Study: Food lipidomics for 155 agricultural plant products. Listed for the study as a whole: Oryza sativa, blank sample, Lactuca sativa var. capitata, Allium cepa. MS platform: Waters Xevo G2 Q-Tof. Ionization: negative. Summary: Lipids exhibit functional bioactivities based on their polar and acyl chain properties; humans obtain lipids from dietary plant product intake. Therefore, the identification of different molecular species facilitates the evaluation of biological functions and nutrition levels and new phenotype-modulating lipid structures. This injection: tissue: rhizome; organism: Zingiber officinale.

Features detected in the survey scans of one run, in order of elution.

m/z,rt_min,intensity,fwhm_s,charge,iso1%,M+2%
100.931,4.66,7.1e2,11,-,-,-
823.582,4.66,2.8e2,3,-,-,-
1481.053,4.66,1.7e2,5,-,-,-
598.509,4.67,8.4e2,4,-,-,-
755.564,4.67,3.6e2,3,-,-,-
860.586,4.68,2.1e2,5,-,-,-
856.603,4.70,7.6e2,5,-,-,-
742.552,4.70,2.6e2,9,-,-,-
858.600,4.70,2.5e2,5,-,-,-
820.570,4.71,7.0e2,6,1,64,-
109.042,4.72,4.2e2,3,-,-,-
981.632,4.72,3.7e2,5,-,-,-
1008.640,4.72,3.2e2,5,1,97,-
112.983,4.72,2.5e2,6,-,-,-
806.587,4.72,3.8e2,5,-,-,-
857.597,4.72,3.7e2,5,-,-,-
1058.691,4.72,2.7e2,4,-,-,-
1286.847,4.72,2.6e2,3,-,-,-
670.470,4.72,2.2e2,5,-,-,-
715.511,4.72,2.2e2,5,-,-,-
872.540,4.73,3.1e2,4,-,-,-
1448.079,4.73,2.9e2,3,-,-,-
846.604,4.74,6.0e2,5,-,-,-
874.527,4.74,5.8e2,5,-,-,-
1447.048,4.74,3.2e2,5,-,-,-
1550.194,4.74,3.1e2,5,1,111,98
1310.839,4.74,2.9e2,3,-,-,-
1561.184,4.74,2.7e2,4,-,-,-
1558.192,4.75,3.9e2,3,1,135,-
817.566,4.76,5.7e2,2,-,-,-
1042.720,4.76,5.1e2,6,-,-,-
942.574,4.76,5.0e2,4,-,-,-
847.556,4.76,2.9e2,5,-,-,-
881.590,4.76,2.9e2,4,-,-,-
846.621,4.76,2.8e2,7,-,-,-
1289.882,4.76,2.1e2,5,-,-,-
1041.700,4.77,8.5e2,6,-,-,-
819.581,4.77,7.0e2,6,-,-,-
621.431,4.79,3.6e2,2,-,-,-
1013.694,4.79,7.8e2,7,-,-,-
670.448,4.79,3.3e2,5,-,-,-
109.040,4.80,6.1e2,4,-,-,-
299.199,4.80,3.0e2,6,-,-,-
741.537,4.81,4.4e2,4,-,-,-
1590.237,4.81,3.6e2,4,1,127,-
900.658,4.82,3.9e2,4,-,-,-
992.708,4.82,2.6e2,6,-,-,-
1511.098,4.83,4.6e2,2,1,49,-
1488.110,4.83,4.4e2,4,-,-,-
928.615,4.83,3.8e2,3,-,-,-
854.611,4.83,3.5e2,2,-,-,-
1056.721,4.84,3.0e2,2,-,-,-
1313.879,4.84,2.1e2,5,-,-,-
874.654,4.84,1.7e2,5,-,-,-
1487.128,4.84,4.3e2,4,-,-,-
844.593,4.85,8.0e2,5,-,-,-
1030.707,4.85,3.6e2,5,-,-,-
903.651,4.85,3.5e2,3,-,-,-
1018.684,4.86,8.4e2,5,-,-,-
879.635,4.86,5.7e2,3,-,-,-
693.451,4.86,5.4e2,12,-,-,-
775.585,4.86,4.5e2,2,-,-,-
845.584,4.86,4.4e2,2,-,-,-
876.627,4.86,1.9e2,4,-,-,-
804.576,4.86,8.0e2,5,1,71,-
1592.266,4.86,3.9e2,4,-,-,-
144.881,4.86,3.0e2,14,-,-,-
734.461,4.86,2.8e2,5,-,-,-
1593.265,4.87,6.8e2,2,-,-,-
471.382,4.87,3.9e2,3,-,-,-
847.585,4.87,2.3e2,4,-,-,-
826.552,4.88,6.9e2,7,-,-,-
1474.096,4.88,2.6e2,4,-,-,-
819.522,4.89,3.7e2,3,-,-,-
820.542,4.89,3.4e2,6,-,-,-
874.575,4.89,6.1e2,6,1,36,-
877.541,4.89,4.8e2,7,-,-,-
1556.270,4.89,4.5e2,3,-,-,-
920.502,4.90,4.2e2,2,-,-,-
693.439,4.90,3.4e2,10,-,-,-
1045.733,4.90,3.4e2,3,-,-,-
1557.216,4.90,2.4e2,4,-,-,-
1473.080,4.91,2.8e2,3,-,-,-
694.453,4.91,2.2e2,6,-,-,-
1169.794,4.91,2.1e2,4,-,-,-
758.459,4.91,1.9e2,2,-,-,-
1451.101,4.91,1.8e2,3,-,-,-
669.448,4.92,8.3e2,21,-,-,-
1060.704,4.92,2.6e2,2,-,-,-
672.571,4.92,1.9e2,5,-,-,-
689.558,4.92,1.8e2,4,-,-,-
485.290,4.93,1.7e2,6,-,-,-
819.539,4.94,3.7e2,5,-,-,-
1287.862,4.94,3.6e2,1,-,-,-
674.482,4.94,2.6e2,6,-,-,-
654.572,4.94,3.1e2,1,-,-,-
320.715,4.94,2.4e2,5,-,-,-
700.503,4.94,2.1e2,8,-,-,-
1574.259,4.95,5.5e2,5,1,148,-
790.636,4.95,3.0e2,3,-,-,-
880.663,4.95,2.4e2,5,-,-,-
1067.755,4.95,2.0e2,3,-,-,-
910.631,4.97,6.6e2,4,1,82,-
142.882,4.97,4.3e2,5,-,-,-
976.481,4.97,3.7e2,4,-,-,-
857.638,4.97,2.8e2,5,-,-,-
827.559,4.97,2.7e2,2,-,-,-
937.636,4.97,2.3e2,3,-,-,-
888.538,4.97,2.0e2,3,-,-,-
895.599,4.98,6.8e2,6,-,-,-
1042.713,4.98,6.4e2,4,-,-,-
881.649,4.98,5.7e2,6,1,58,-
884.632,4.98,2.6e2,5,-,-,-
936.648,4.99,2.3e2,4,-,-,-
845.629,5.01,7.0e2,5,-,-,-
299.205,5.01,2.3e2,7,-,-,-
1056.727,5.01,2.0e2,5,-,-,-
1080.749,5.02,5.1e2,5,-,-,-
1023.708,5.03,5.6e2,4,-,-,-
1290.887,5.03,3.4e2,5,-,-,-
1088.718,5.03,2.1e2,5,-,-,-
928.623,5.04,2.2e2,2,-,-,-
685.476,5.04,2.0e2,4,-,-,-
997.711,5.04,3.4e2,3,-,-,-
1081.742,5.04,3.4e2,3,-,-,-
1064.736,5.04,2.9e2,4,-,-,-
760.618,5.05,3.1e2,3,-,-,-
1017.739,5.06,4.1e2,5,-,-,-
1066.713,5.06,2.1e2,3,-,-,-
867.629,5.06,5.7e2,3,-,-,-
1296.878,5.06,3.1e2,3,1,46,-
1044.713,5.06,2.9e2,1,-,-,-
1120.635,5.06,2.4e2,2,-,-,-
1080.771,5.06,6.7e2,3,-,-,-
670.459,5.06,4.7e2,3,-,-,-
320.716,5.06,3.5e2,3,-,-,-
1288.883,5.07,6.7e2,2,1,91,-
927.627,5.07,6.6e2,4,-,-,-
669.449,5.07,6.4e2,2,-,-,-
299.202,5.07,4.7e2,3,-,-,-
191.017,5.07,3.9e2,2,-,-,-
989.644,5.07,3.5e2,5,-,-,-
1502.146,5.07,3.0e2,3,-,-,-
761.628,5.07,2.1e2,2,-,-,-
982.699,5.07,1.7e2,2,-,-,-
1099.688,5.07,1.6e2,4,-,-,-
770.575,5.08,6.1e2,2,-,-,-
876.666,5.08,5.7e2,3,-,-,-
637.506,5.08,5.0e2,2,-,-,-
776.624,5.08,4.9e2,1,-,-,-
1012.692,5.08,3.2e2,2,-,-,-
942.669,5.08,1.9e2,2,-,-,-
1038.734,5.08,3.9e2,2,1,82,-
674.481,5.08,3.7e2,3,-,-,-
1316.903,5.08,3.5e2,4,-,-,-
627.485,5.08,3.4e2,3,-,-,-
1343.916,5.08,2.7e2,2,-,-,-
1056.782,5.08,2.3e2,2,-,-,-
693.441,5.09,6.3e2,3,-,-,-
981.667,5.09,4.6e2,2,-,-,-
700.492,5.09,3.9e2,2,-,-,-
638.507,5.09,3.9e2,3,-,-,-
1290.877,5.09,2.0e2,2,-,-,-
1314.883,5.09,7.2e2,8,-,-,-
1086.725,5.09,2.4e2,3,1,67,-
868.651,5.10,7.5e2,2,-,-,-
180.841,5.10,6.8e2,6,-,-,-
858.626,5.10,6.6e2,4,-,-,-
698.483,5.10,4.3e2,7,-,-,-
1112.679,5.10,3.7e2,4,-,-,-
180.839,5.10,6.6e2,5,-,-,-
693.457,5.10,5.1e2,4,-,-,-
1280.830,5.10,3.6e2,4,-,-,-
191.022,5.10,3.0e2,3,-,-,-
860.626,5.10,2.7e2,3,-,-,-
734.465,5.10,2.6e2,2,-,-,-
890.559,5.11,3.0e2,5,-,-,-
980.666,5.11,2.8e2,2,-,-,-
1081.777,5.11,2.5e2,3,-,-,-
1315.882,5.11,6.0e2,8,-,-,-
1114.642,5.11,3.8e2,3,-,-,-
1056.751,5.12,5.7e2,2,-,-,-
1082.715,5.12,4.9e2,3,-,-,-
694.461,5.12,4.4e2,3,-,-,-
637.517,5.12,3.2e2,2,-,-,-
873.631,5.12,2.7e2,2,-,-,-
109.040,5.12,7.0e2,5,-,-,-
1066.750,5.12,5.4e2,2,-,-,-
968.671,5.12,4.5e2,3,-,-,-
1279.822,5.12,3.9e2,3,-,-,-
770.559,5.12,3.8e2,2,1,52,-
656.575,5.12,3.4e2,3,-,-,-
859.634,5.13,5.2e2,3,-,-,-
191.018,5.13,4.1e2,3,-,-,-
136.055,5.13,2.6e2,3,-,-,-
888.594,5.13,2.6e2,5,-,-,-
858.614,5.14,8.3e2,5,-,-,-
829.607,5.14,6.3e2,3,-,-,-
142.882,5.14,4.4e2,2,-,-,-
803.549,5.14,3.2e2,3,-,-,-
834.599,5.14,2.6e2,2,-,-,-
842.597,5.14,5.4e2,3,-,-,-
1288.855,5.14,4.9e2,4,-,-,-
758.459,5.14,3.8e2,2,-,-,-
1057.749,5.14,3.8e2,3,-,-,-
107.028,5.14,2.8e2,2,-,-,-
828.566,5.14,2.2e2,2,-,-,-
144.883,5.15,4.6e2,2,-,-,-
970.689,5.15,3.4e2,4,-,-,-
723.541,5.15,3.7e2,3,-,-,-
693.445,5.15,3.4e2,2,-,-,-
734.453,5.15,3.2e2,3,-,-,-
1289.868,5.15,3.1e2,2,1,83,-
670.458,5.15,2.9e2,2,-,-,-
827.561,5.15,2.6e2,3,-,-,-
868.606,5.16,8.4e2,4,1,74,-
626.542,5.16,7.0e2,4,-,-,-
804.574,5.16,6.4e2,4,-,-,-
685.472,5.16,2.9e2,4,-,-,-
847.635,5.16,2.2e2,2,-,-,-
723.527,5.16,8.1e2,3,1,32,-
1044.738,5.16,6.4e2,2,-,-,-
1019.699,5.16,5.3e2,5,-,-,-
804.587,5.16,3.2e2,2,-,-,-
805.592,5.16,2.8e2,2,-,-,-
831.600,5.16,4.4e2,3,-,-,-
656.595,5.16,3.8e2,2,-,-,-
843.601,5.16,2.9e2,3,-,-,-
134.035,5.16,2.3e2,12,-,-,-
144.880,5.17,4.2e2,1,-,-,-
700.514,5.17,3.5e2,2,-,-,-
900.606,5.17,3.1e2,2,-,-,-
1040.693,5.18,6.8e2,2,-,-,-
1316.884,5.18,3.8e2,3,-,-,-
627.557,5.18,3.1e2,2,-,-,-
106.040,5.18,2.6e2,2,-,-,-
982.673,5.18,2.3e2,2,-,-,-
136.050,5.18,2.1e2,3,-,-,-
873.643,5.18,8.3e2,3,1,46,-
791.631,5.18,7.7e2,2,-,-,-
673.478,5.18,6.3e2,17,-,-,-
599.529,5.18,5.3e2,1,-,-,-
688.565,5.19,4.0e2,1,-,-,-
1043.751,5.19,3.9e2,2,-,-,-
1345.928,5.19,2.7e2,3,-,-,-
699.597,5.19,2.1e2,2,-,-,-
697.470,5.19,7.7e2,9,-,-,-
902.562,5.19,4.0e2,4,-,-,-
813.571,5.19,3.9e2,3,-,-,-
1094.661,5.19,2.7e2,6,-,-,-
715.582,5.19,5.3e2,4,1,39,-
902.547,5.19,5.3e2,3,-,-,-
971.668,5.19,3.8e2,2,-,-,-
669.439,5.19,2.9e2,5,-,-,-
288.754,5.19,2.5e2,2,-,-,-
1080.758,5.20,5.8e2,3,-,-,-
652.587,5.21,6.9e2,3,-,-,-
180.839,5.21,6.1e2,11,-,-,-
109.042,5.21,4.0e2,12,-,-,-
395.383,5.21,3.3e2,3,-,-,-
846.626,5.22,6.6e2,3,1,81,64
696.469,5.22,5.7e2,4,-,-,-
698.597,5.22,5.4e2,6,-,-,-
803.562,5.22,5.0e2,5,-,-,-
485.287,5.22,4.0e2,9,-,-,-
1097.638,5.23,3.0e2,8,-,-,-
826.562,5.23,2.6e2,8,-,-,-
191.025,5.23,1.7e2,9,-,-,-
1104.794,5.24,3.8e2,7,-,-,-
1344.944,5.24,3.4e2,4,-,-,-
1029.739,5.24,2.6e2,8,-,-,-
902.684,5.25,4.3e2,7,-,-,-
1080.769,5.25,4.0e2,7,-,-,-
1273.883,5.25,3.1e2,6,-,-,-
769.573,5.25,2.8e2,4,-,-,-
1040.734,5.26,5.2e2,9,-,-,-
931.679,5.26,3.7e2,6,-,-,-
1515.139,5.26,3.6e2,6,-,-,-
943.671,5.26,3.2e2,6,-,-,-
182.839,5.26,2.7e2,8,-,-,-
989.597,5.26,2.4e2,6,-,-,-
982.682,5.28,4.2e2,8,-,-,-
742.614,5.28,3.2e2,8,-,-,-
857.615,5.28,3.1e2,7,-,-,-
986.558,5.28,1.9e2,6,-,-,-
918.677,5.28,1.9e2,7,-,-,-
962.605,5.28,1.6e2,6,-,-,-
956.672,5.31,8.2e2,6,-,-,-
903.696,5.31,3.5e2,7,-,-,-
980.712,5.31,3.2e2,8,-,-,-
1082.747,5.31,2.9e2,6,-,-,-
802.533,5.31,2.5e2,8,-,-,-
1017.738,5.31,2.1e2,7,-,-,-
971.691,5.31,1.8e2,6,-,-,-
1065.764,5.34,2.6e2,6,-,-,-
1047.710,5.34,4.2e2,3,-,-,-
1046.709,5.34,3.9e2,5,-,-,-
144.883,5.35,3.3e2,8,-,-,-
669.451,5.35,3.2e2,6,-,-,-
191.019,5.36,2.8e2,6,-,-,-
142.884,5.36,2.0e2,11,-,-,-
1024.722,5.37,8.5e2,3,-,-,-
806.662,5.37,4.8e2,3,-,-,-
858.619,5.37,3.5e2,10,-,-,-
1044.735,5.37,3.4e2,5,-,-,-
1064.773,5.37,3.3e2,2,-,-,-
815.590,5.37,2.6e2,2,-,-,-
1062.735,5.37,2.2e2,5,-,-,-
717.607,5.37,4.7e2,3,-,-,-
902.626,5.37,3.4e2,2,-,-,-
802.567,5.38,3.5e2,4,-,-,-
1316.893,5.38,2.2e2,3,-,-,-
322.713,5.38,2.0e2,7,-,-,-
1025.706,5.38,5.7e2,5,-,-,-
701.621,5.38,4.7e2,1,-,-,-
654.594,5.38,4.5e2,3,-,-,-
1000.732,5.38,3.2e2,2,-,-,-
1067.730,5.38,3.1e2,5,-,-,-
881.630,5.38,2.3e2,1,-,-,-
694.449,5.38,1.6e2,7,-,-,-
814.586,5.38,3.3e2,4,-,-,-
830.577,5.38,2.2e2,3,-,-,-
670.446,5.38,2.0e2,3,-,-,-
970.688,5.38,1.8e2,3,-,-,-
180.837,5.39,7.1e2,3,-,-,-
717.597,5.39,5.2e2,4,1,33,-
696.473,5.40,5.9e2,9,-,-,-
938.656,5.43,3.9e2,6,-,-,-
699.510,5.43,2.8e2,7,-,-,-
1002.691,5.43,2.4e2,7,-,-,-
176.845,5.44,7.3e2,6,-,-,-
909.678,5.44,7.1e2,4,-,-,-
974.728,5.44,4.2e2,4,-,-,-
666.595,5.44,3.3e2,3,-,-,-
913.682,5.44,3.2e2,4,-,-,-
684.614,5.44,1.9e2,5,-,-,-
1057.753,5.46,5.3e2,6,-,-,-
939.665,5.46,4.7e2,3,-,-,-
942.603,5.46,3.4e2,4,1,62,-
885.682,5.46,2.5e2,5,-,-,-
880.657,5.46,2.5e2,5,-,-,-
912.677,5.48,3.1e2,5,-,-,-
1332.903,5.48,2.3e2,4,-,-,-
1066.752,5.49,7.8e2,4,-,-,-
693.446,5.49,2.7e2,12,-,-,-
1001.729,5.50,6.4e2,9,-,-,-
1017.675,5.50,2.8e2,5,-,-,-
916.688,5.50,1.9e2,5,-,-,-
1070.753,5.50,1.9e2,6,-,-,-
127.052,5.50,1.7e2,4,-,-,-
920.683,5.52,4.8e2,6,-,-,-
867.647,5.52,3.7e2,5,-,-,-
1096.614,5.52,3.4e2,3,-,-,-
697.491,5.52,3.4e2,7,-,-,-
320.711,5.54,4.6e2,5,-,-,-
1059.705,5.54,3.7e2,3,-,-,-
894.662,5.54,6.9e2,5,1,48,-
955.639,5.54,6.6e2,4,-,-,-
1044.771,5.54,6.0e2,7,-,-,-
1094.692,5.54,5.4e2,3,-,-,-
1060.719,5.54,4.8e2,5,-,-,-
1016.672,5.54,4.6e2,4,-,-,-
1344.928,5.54,2.9e2,5,-,-,-
1068.760,5.54,2.6e2,3,-,-,-
1071.716,5.54,1.9e2,5,-,-,-
1094.656,5.55,4.0e2,9,-,-,-
109.037,5.55,3.4e2,6,-,-,-
485.285,5.55,3.2e2,3,-,-,-
905.699,5.55,3.0e2,4,-,-,-
180.837,5.56,6.2e2,2,-,-,-
795.578,5.56,2.8e2,8,-,-,-
1314.872,5.56,2.7e2,7,-,-,-
1144.652,5.56,1.7e2,4,-,-,-
1065.752,5.57,6.0e2,5,-,-,-
1098.645,5.59,4.2e2,4,1,43,-
180.842,5.60,6.1e2,5,-,-,-
1059.740,5.61,7.4e2,4,-,-,-
320.718,5.61,1.6e2,4,-,-,-
320.723,5.62,3.9e2,4,-,-,-
697.477,5.63,6.8e2,3,-,-,-
142.882,5.63,3.2e2,3,-,-,-
639.607,5.63,2.7e2,5,-,-,-
324.709,5.63,1.8e2,3,-,-,-
701.603,5.64,6.8e2,5,-,-,-
654.577,5.64,5.0e2,3,-,-,-
676.587,5.64,3.4e2,4,-,-,-
1038.768,5.64,2.4e2,4,-,-,-
699.494,5.64,2.3e2,7,-,-,-
1038.746,5.64,4.4e2,4,-,-,-
802.570,5.64,3.6e2,3,-,-,-
668.619,5.64,3.6e2,3,-,-,-
673.475,5.65,7.8e2,2,-,-,-
109.040,5.65,7.3e2,10,-,-,-
799.593,5.65,4.6e2,5,1,39,-
669.449,5.65,3.1e2,2,-,-,-
734.460,5.65,2.5e2,2,-,-,-
696.466,5.65,6.4e2,9,-,-,-
978.696,5.65,5.5e2,4,-,-,-
675.592,5.65,5.3e2,3,-,-,-
1012.713,5.65,4.0e2,2,-,-,-
